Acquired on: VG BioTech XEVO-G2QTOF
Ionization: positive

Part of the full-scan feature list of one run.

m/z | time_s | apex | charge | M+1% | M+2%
517.267 | 383 | 1.8e2 | - | - | -
153.126 | 384 | 2.1e2 | - | - | -
128.951 | 384 | 1.4e2 | - | - | -
190.953 | 384 | 1.0e2 | - | - | -
90.504 | 384 | 3.2e2 | - | - | -
481.220 | 384 | 2.0e2 | - | - | -
509.171 | 384 | 1.8e2 | - | - | -
537.198 | 384 | 1.8e2 | - | - | -
223.165 | 384 | 1.3e2 | - | - | -
537.184 | 384 | 1.8e2 | - | - | -
147.930 | 384 | 1.7e2 | - | - | -
149.927 | 384 | 1.5e2 | - | - | -
199.168 | 384 | 1.1e2 | - | - | -
135.119 | 384 | 1.3e2 | - | - | -
529.206 | 385 | 1.3e2 | - | - | -
90.506 | 387 | 3.0e2 | - | - | -
171.149 | 387 | 1.9e2 | - | - | -
156.987 | 387 | 1.3e2 | - | - | -
94.043 | 387 | 1.2e2 | - | - | -
188.955 | 387 | 2.0e2 | - | - | -
186.983 | 387 | 1.3e2 | - | - | -
102.034 | 387 | 1.2e2 | - | - | -
130.054 | 387 | 1.1e2 | - | - | -
111.521 | 387 | 3.1e2 | - | - | -
515.217 | 387 | 2.0e2 | - | - | -
169.973 | 387 | 1.6e2 | - | - | -
594.252 | 387 | 1.5e2 | - | - | -
112.519 | 387 | 1.5e2 | - | - | -
130.967 | 387 | 2.0e2 | - | - | -
239.167 | 387 | 1.2e2 | - | - | -
747.327 | 388 | 1.1e2 | - | - | -
691.362 | 388 | 3.5e2 | - | - | -
199.986 | 388 | 1.4e2 | - | - | -
190.957 | 388 | 1.3e2 | - | - | -
156.992 | 388 | 1.2e2 | - | - | -
154.993 | 388 | 1.1e2 | - | - | -
443.327 | 388 | 1.0e2 | - | - | -
443.307 | 388 | 3.1e2 | - | - | -
591.211 | 389 | 1.9e2 | - | - | -
554.246 | 389 | 1.9e2 | - | - | -
139.109 | 389 | 1.7e2 | - | - | -
407.288 | 389 | 2.1e2 | - | - | -
692.394 | 389 | 1.1e2 | - | - | -
158.964 | 389 | 2.2e2 | - | - | -
541.200 | 389 | 1.9e2 | - | - | -
565.239 | 389 | 1.5e2 | - | - | -
295.228 | 389 | 1.4e2 | - | - | -
691.379 | 390 | 3.5e2 | - | - | -
407.307 | 390 | 1.0e2 | - | - | -
530.196 | 390 | 3.3e2 | 1 | 47 | -
590.227 | 390 | 2.2e2 | 1 | 36 | -
673.359 | 390 | 1.5e2 | - | - | -
246.154 | 390 | 3.1e2 | - | - | -
184.984 | 390 | 2.9e2 | - | - | -
188.959 | 390 | 2.2e2 | - | - | -
171.141 | 390 | 1.8e2 | - | - | -
182.963 | 390 | 1.2e2 | - | - | -
186.952 | 391 | 1.8e2 | - | - | -
139.109 | 391 | 1.6e2 | - | - | -
197.152 | 391 | 1.4e2 | - | - | -
541.212 | 391 | 1.8e2 | - | - | -
153.124 | 391 | 3.0e2 | - | - | -
565.209 | 391 | 2.4e2 | - | - | -
139.987 | 391 | 2.2e2 | - | - | -
225.147 | 391 | 1.8e2 | - | - | -
169.977 | 391 | 2.1e2 | - | - | -
135.116 | 391 | 1.7e2 | - | - | -
190.960 | 391 | 1.6e2 | - | - | -
541.196 | 391 | 1.2e2 | - | - | -
566.223 | 391 | 1.1e2 | - | - | -
443.313 | 392 | 2.1e2 | - | - | -
139.114 | 392 | 1.5e2 | - | - | -
112.517 | 392 | 1.2e2 | - | - | -
169.123 | 392 | 1.0e2 | - | - | -
130.965 | 392 | 1.9e2 | - | - | -
90.504 | 392 | 1.9e2 | - | - | -
147.926 | 392 | 1.7e2 | - | - | -
110.519 | 392 | 1.1e2 | - | - | -
310.200 | 392 | 3.2e2 | - | - | -
223.171 | 392 | 1.4e2 | - | - | -
141.960 | 392 | 1.3e2 | - | - | -
90.508 | 393 | 2.1e2 | - | - | -
195.993 | 393 | 1.7e2 | - | - | -
223.986 | 393 | 1.2e2 | - | - | -
530.198 | 393 | 1.1e2 | - | - | -
185.156 | 393 | 1.1e2 | - | - | -
171.144 | 393 | 1.9e2 | - | - | -
140.994 | 393 | 1.2e2 | - | - | -
130.047 | 393 | 1.1e2 | - | - | -
199.985 | 393 | 1.3e2 | - | - | -
149.931 | 393 | 1.7e2 | - | - | -
190.964 | 393 | 1.4e2 | - | - | -
113.964 | 393 | 1.2e2 | - | - | -
184.987 | 393 | 2.7e2 | - | - | -
113.017 | 393 | 2.1e2 | - | - | -
295.234 | 393 | 1.2e2 | - | - | -
251.138 | 393 | 1.2e2 | - | - | -
163.037 | 394 | 1.9e2 | - | - | -
148.059 | 394 | 1.4e2 | - | - | -
130.968 | 394 | 2.2e2 | - | - | -
102.032 | 394 | 1.7e2 | - | - | -
183.138 | 394 | 1.3e2 | - | - | -
149.130 | 394 | 1.2e2 | - | - | -
112.519 | 394 | 1.7e2 | - | - | -
186.949 | 394 | 1.6e2 | - | - | -
184.984 | 394 | 3.1e2 | - | - | -
295.223 | 394 | 1.7e2 | - | - | -
213.148 | 394 | 1.1e2 | - | - | -
91.504 | 395 | 1.3e2 | - | - | -
128.951 | 395 | 2.1e2 | - | - | -
565.217 | 395 | 1.7e2 | - | - | -
111.522 | 395 | 1.6e2 | - | - | -
158.005 | 395 | 1.6e2 | - | - | -
130.050 | 395 | 1.9e2 | - | - | -
157.121 | 395 | 1.2e2 | - | - | -
475.168 | 397 | 2.9e2 | - | - | -
303.579 | 397 | 2.4e2 | - | - | -
324.094 | 398 | 3.5e2 | - | - | -
326.086 | 398 | 3.4e2 | 1 | 35 | -
510.196 | 398 | 1.9e2 | - | - | -
431.194 | 398 | 1.4e2 | - | - | -
190.958 | 398 | 1.3e2 | - | - | -
324.600 | 398 | 1.1e2 | - | - | -
512.213 | 399 | 3.4e2 | - | - | -
316.113 | 399 | 2.9e2 | - | - | -
334.086 | 399 | 2.6e2 | - | - | -
1021.403 | 399 | 1.8e2 | - | - | -
332.078 | 399 | 1.3e2 | - | - | -
502.273 | 399 | 2.1e2 | - | - | -
171.142 | 400 | 1.3e2 | - | - | -
251.142 | 401 | 1.6e2 | - | - | -
525.206 | 401 | 1.4e2 | - | - | -
182.964 | 401 | 1.1e2 | - | - | -
186.954 | 402 | 1.5e2 | - | - | -
326.090 | 402 | 1.3e2 | - | - | -
192.138 | 402 | 1.6e2 | - | - | -
293.206 | 402 | 1.1e2 | - | - | -
223.991 | 403 | 1.8e2 | - | - | -
295.234 | 403 | 1.6e2 | - | - | -
192.135 | 403 | 2.0e2 | - | - | -
102.033 | 403 | 1.8e2 | - | - | -
171.990 | 403 | 1.5e2 | - | - | -
547.183 | 403 | 1.2e2 | - | - | -
94.046 | 403 | 1.4e2 | - | - | -
113.015 | 403 | 1.4e2 | - | - | -
169.975 | 403 | 2.2e2 | - | - | -
90.504 | 403 | 1.8e2 | - | - | -
139.113 | 403 | 1.2e2 | - | - | -
188.960 | 403 | 1.2e2 | - | - | -
190.954 | 404 | 2.0e2 | - | - | -
528.216 | 404 | 1.5e2 | - | - | -
186.957 | 404 | 2.3e2 | - | - | -
547.195 | 404 | 1.7e2 | - | - | -
528.194 | 404 | 2.8e2 | - | - | -
547.210 | 404 | 2.0e2 | - | - | -
153.126 | 404 | 1.5e2 | - | - | -
503.206 | 404 | 3.6e2 | - | - | -
156.987 | 404 | 1.5e2 | - | - | -
169.979 | 406 | 1.8e2 | - | - | -
493.194 | 406 | 1.6e2 | - | - | -
579.185 | 406 | 1.5e2 | - | - | -
586.287 | 406 | 2.2e2 | - | - | -
149.932 | 406 | 1.9e2 | - | - | -
558.248 | 406 | 1.7e2 | - | - | -
148.059 | 406 | 1.2e2 | - | - | -
163.039 | 406 | 1.8e2 | - | - | -
147.929 | 406 | 1.4e2 | - | - | -
586.274 | 406 | 1.2e2 | - | - | -
528.204 | 407 | 1.3e2 | - | - | -
111.521 | 407 | 2.7e2 | - | - | -
139.988 | 407 | 2.5e2 | - | - | -
190.960 | 407 | 1.7e2 | - | - | -
503.216 | 407 | 1.9e2 | - | - | -
91.503 | 407 | 1.4e2 | - | - | -
528.193 | 408 | 2.3e2 | - | - | -
171.138 | 408 | 1.7e2 | - | - | -
165.983 | 408 | 1.5e2 | - | - | -
510.175 | 408 | 1.3e2 | - | - | -
112.516 | 408 | 1.6e2 | - | - | -
186.981 | 408 | 1.4e2 | - | - | -
171.990 | 408 | 1.1e2 | - | - | -
228.198 | 408 | 1.0e2 | - | - | -
565.227 | 408 | 2.6e2 | - | - | -
158.000 | 408 | 1.5e2 | - | - | -
147.935 | 408 | 1.5e2 | - | - | -
139.986 | 408 | 1.5e2 | - | - | -
199.988 | 408 | 1.1e2 | - | - | -
112.520 | 409 | 1.8e2 | - | - | -
89.507 | 409 | 1.3e2 | - | - | -
182.963 | 409 | 1.2e2 | - | - | -
493.185 | 409 | 1.2e2 | - | - | -
519.195 | 409 | 3.3e2 | - | - | -
90.508 | 409 | 1.7e2 | - | - | -
130.968 | 409 | 1.7e2 | - | - | -
130.050 | 409 | 1.8e2 | - | - | -
158.004 | 409 | 1.7e2 | - | - | -
171.144 | 409 | 1.7e2 | - | - | -
163.040 | 409 | 1.5e2 | - | - | -
156.994 | 409 | 1.4e2 | - | - | -
228.202 | 409 | 1.4e2 | - | - | -
609.168 | 409 | 1.4e2 | - | - | -
153.125 | 409 | 2.2e2 | - | - | -
90.505 | 410 | 2.8e2 | - | - | -
403.236 | 410 | 1.8e2 | - | - | -
587.237 | 410 | 1.4e2 | - | - | -
186.957 | 410 | 1.3e2 | - | - | -
186.979 | 410 | 1.2e2 | - | - | -
295.230 | 410 | 2.8e2 | - | - | -
184.986 | 410 | 2.6e2 | - | - | -
511.201 | 410 | 1.6e2 | - | - | -
521.218 | 410 | 1.2e2 | - | - | -
277.214 | 410 | 2.3e2 | - | - | -
113.016 | 410 | 1.8e2 | - | - | -
155.106 | 411 | 3.5e2 | - | - | -
614.256 | 411 | 2.1e2 | - | - | -
369.214 | 411 | 1.3e2 | - | - | -
156.989 | 411 | 1.2e2 | - | - | -
501.194 | 411 | 2.3e2 | 1 | 23 | -
293.216 | 411 | 1.7e2 | - | - | -
109.102 | 411 | 1.6e2 | - | - | -
422.243 | 411 | 1.4e2 | - | - | -
608.143 | 411 | 1.2e2 | - | - | -
393.241 | 411 | 3.0e2 | - | - | -
158.956 | 411 | 2.9e2 | - | - | -
130.964 | 411 | 1.5e2 | - | - | -
586.225 | 412 | 3.4e2 | - | - | -
109.100 | 412 | 2.5e2 | - | - | -
188.957 | 412 | 2.0e2 | - | - | -
228.197 | 412 | 3.6e2 | - | - | -
510.183 | 412 | 3.3e2 | 1 | 24 | -
520.199 | 412 | 2.0e2 | - | - | -
130.007 | 412 | 1.3e2 | - | - | -
171.993 | 412 | 1.1e2 | - | - | -
182.985 | 412 | 1.4e2 | - | - | -
186.983 | 412 | 1.1e2 | - | - | -
173.116 | 412 | 1.1e2 | - | - | -
607.175 | 412 | 1.6e2 | - | - | -
113.019 | 412 | 1.3e2 | - | - | -
184.985 | 412 | 3.3e2 | - | - | -
139.988 | 412 | 1.7e2 | - | - | -
211.169 | 412 | 1.7e2 | - | - | -
142.122 | 412 | 1.7e2 | - | - | -
403.231 | 412 | 1.3e2 | - | - | -
567.207 | 412 | 1.2e2 | - | - | -
112.518 | 413 | 1.5e2 | - | - | -
295.224 | 413 | 1.5e2 | - | - | -
533.233 | 413 | 1.1e2 | - | - | -
509.160 | 413 | 1.2e2 | - | - | -
630.268 | 413 | 3.2e2 | - | - | -
186.953 | 413 | 1.9e2 | - | - | -
147.933 | 413 | 1.6e2 | - | - | -
169.087 | 413 | 1.1e2 | - | - | -
182.960 | 414 | 1.3e2 | - | - | -
293.213 | 414 | 1.3e2 | - | - | -
163.038 | 414 | 1.4e2 | - | - | -
689.349 | 414 | 3.0e2 | - | - | -
128.949 | 414 | 1.7e2 | - | - | -
199.133 | 414 | 1.5e2 | - | - | -
672.332 | 414 | 1.5e2 | - | - | -
153.129 | 414 | 1.4e2 | - | - | -
509.187 | 414 | 1.2e2 | - | - | -
405.287 | 414 | 1.2e2 | - | - | -
198.185 | 414 | 1.7e2 | - | - | -
690.361 | 414 | 1.4e2 | - | - | -
423.280 | 415 | 2.0e2 | - | - | -
565.192 | 415 | 1.5e2 | - | - | -
671.326 | 415 | 1.7e2 | - | - | -
534.226 | 416 | 2.5e2 | - | - | -
183.137 | 416 | 1.7e2 | - | - | -
156.987 | 416 | 1.6e2 | - | - | -
223.990 | 416 | 1.4e2 | - | - | -
181.119 | 417 | 2.6e2 | - | - | -
111.520 | 417 | 2.5e2 | - | - | -
186.980 | 417 | 2.0e2 | - | - | -
130.968 | 417 | 1.3e2 | - | - | -
190.956 | 417 | 2.0e2 | - | - | -
195.993 | 417 | 1.3e2 | - | - | -
186.959 | 417 | 1.4e2 | - | - | -
147.930 | 417 | 1.3e2 | - | - | -
543.209 | 417 | 1.2e2 | - | - | -
367.189 | 417 | 1.1e2 | - | - | -
169.975 | 417 | 2.2e2 | - | - | -
139.985 | 417 | 1.6e2 | - | - | -
181.116 | 418 | 1.1e2 | - | - | -
533.227 | 418 | 3.0e2 | - | - | -
211.169 | 418 | 2.1e2 | - | - | -
184.988 | 418 | 3.0e2 | - | - | -
90.507 | 418 | 2.6e2 | - | - | -
190.960 | 418 | 1.8e2 | - | - | -
112.519 | 418 | 1.6e2 | - | - | -
154.988 | 419 | 1.4e2 | - | - | -
167.140 | 419 | 1.3e2 | - | - | -
102.033 | 419 | 2.4e2 | - | - | -
128.952 | 419 | 1.7e2 | - | - | -
183.137 | 419 | 1.7e2 | - | - | -
130.965 | 419 | 2.2e2 | - | - | -
158.150 | 419 | 2.3e2 | - | - | -
609.162 | 420 | 1.3e2 | - | - | -
223.064 | 421 | 1.8e2 | - | - | -
142.121 | 421 | 1.9e2 | - | - | -
280.092 | 421 | 1.7e2 | - | - | -
223.983 | 421 | 1.2e2 | - | - | -
128.948 | 421 | 1.1e2 | - | - | -
113.016 | 421 | 1.7e2 | - | - | -
223.170 | 421 | 1.3e2 | - | - | -
163.034 | 421 | 1.5e2 | - | - | -
211.166 | 421 | 1.3e2 | - | - | -
113.062 | 422 | 1.7e2 | - | - | -
169.972 | 422 | 1.6e2 | - | - | -
167.142 | 422 | 1.4e2 | - | - | -
141.957 | 422 | 1.3e2 | - | - | -
293.206 | 422 | 1.1e2 | - | - | -
171.152 | 422 | 1.2e2 | - | - | -
362.169 | 423 | 1.2e2 | - | - | -
183.137 | 423 | 1.2e2 | - | - | -
147.928 | 423 | 1.0e2 | - | - | -
185.155 | 423 | 1.9e2 | - | - | -
91.503 | 423 | 1.5e2 | - | - | -
211.172 | 423 | 1.2e2 | - | - | -
405.275 | 423 | 1.2e2 | - | - | -
182.989 | 423 | 1.1e2 | - | - | -
184.987 | 423 | 3.2e2 | - | - | -
239.162 | 423 | 1.7e2 | - | - | -
149.930 | 424 | 1.7e2 | - | - | -
149.131 | 424 | 1.4e2 | - | - | -
253.219 | 424 | 1.6e2 | - | - | -
190.957 | 424 | 2.0e2 | - | - | -
295.226 | 424 | 1.4e2 | - | - | -
199.990 | 424 | 1.2e2 | - | - | -
91.507 | 424 | 1.4e2 | - | - | -
163.043 | 424 | 1.2e2 | - | - | -
90.510 | 424 | 1.0e2 | - | - | -
90.502 | 425 | 1.4e2 | - | - | -
130.048 | 425 | 2.0e2 | - | - | -
128.952 | 425 | 1.5e2 | - | - | -
176.092 | 425 | 1.2e2 | - | - | -
449.109 | 425 | 1.5e2 | - | - | -
149.132 | 427 | 1.3e2 | - | - | -
142.122 | 427 | 1.6e2 | - | - | -
102.036 | 427 | 1.4e2 | - | - | -
158.005 | 427 | 1.2e2 | - | - | -
171.148 | 427 | 1.0e2 | - | - | -
223.986 | 427 | 1.6e2 | - | - | -
186.982 | 428 | 1.8e2 | - | - | -
267.195 | 428 | 1.5e2 | - | - | -
90.509 | 428 | 2.4e2 | - | - | -
169.123 | 428 | 1.1e2 | - | - | -
190.960 | 428 | 1.7e2 | - | - | -
171.991 | 428 | 1.4e2 | - | - | -
148.059 | 428 | 1.2e2 | - | - | -
163.039 | 428 | 1.6e2 | - | - | -
147.931 | 428 | 1.6e2 | - | - | -
139.988 | 429 | 3.3e2 | - | - | -
184.990 | 429 | 2.7e2 | - | - | -
186.956 | 429 | 1.6e2 | - | - | -
182.961 | 429 | 1.2e2 | - | - | -
113.016 | 429 | 1.3e2 | - | - | -
355.106 | 429 | 1.4e2 | - | - | -
195.992 | 429 | 1.2e2 | - | - | -
155.106 | 429 | 1.1e2 | - | - | -
171.154 | 430 | 1.3e2 | - | - | -
169.978 | 430 | 2.2e2 | - | - | -
111.521 | 430 | 3.1e2 | - | - | -
199.169 | 430 | 2.5e2 | - | - | -
186.978 | 430 | 1.2e2 | - | - | -
131.534 | 430 | 1.1e2 | - | - | -
185.151 | 431 | 2.5e2 | - | - | -
139.986 | 431 | 2.6e2 | - | - | -
156.989 | 431 | 1.2e2 | - | - | -
188.957 | 431 | 2.5e2 | - | - | -
128.948 | 431 | 1.5e2 | - | - | -
91.502 | 431 | 1.4e2 | - | - | -
171.988 | 431 | 1.3e2 | - | - | -
154.989 | 431 | 1.0e2 | - | - | -
139.989 | 432 | 2.3e2 | - | - | -
186.982 | 432 | 1.7e2 | - | - | -
169.976 | 432 | 1.6e2 | - | - | -
153.126 | 432 | 1.3e2 | - | - | -
251.201 | 432 | 1.3e2 | - | - | -
158.984 | 432 | 1.1e2 | - | - | -
211.170 | 432 | 1.6e2 | - | - | -
112.519 | 433 | 2.3e2 | - | - | -
90.508 | 433 | 1.7e2 | - | - | -
269.209 | 433 | 1.1e2 | - | - | -
141.956 | 433 | 1.1e2 | - | - | -
130.052 | 433 | 1.7e2 | - | - | -
167.141 | 433 | 1.7e2 | - | - | -
139.984 | 433 | 1.6e2 | - | - | -
113.019 | 433 | 1.3e2 | - | - | -
190.957 | 433 | 1.8e2 | - | - | -
141.982 | 433 | 1.6e2 | - | - | -
171.150 | 433 | 1.2e2 | - | - | -
183.137 | 433 | 1.1e2 | - | - | -
523.201 | 434 | 1.5e2 | - | - | -
154.986 | 434 | 1.3e2 | - | - | -
195.995 | 434 | 1.2e2 | - | - | -
523.224 | 434 | 1.2e2 | - | - | -
182.962 | 434 | 1.1e2 | - | - | -
130.966 | 434 | 1.8e2 | - | - | -
293.213 | 434 | 1.2e2 | - | - | -
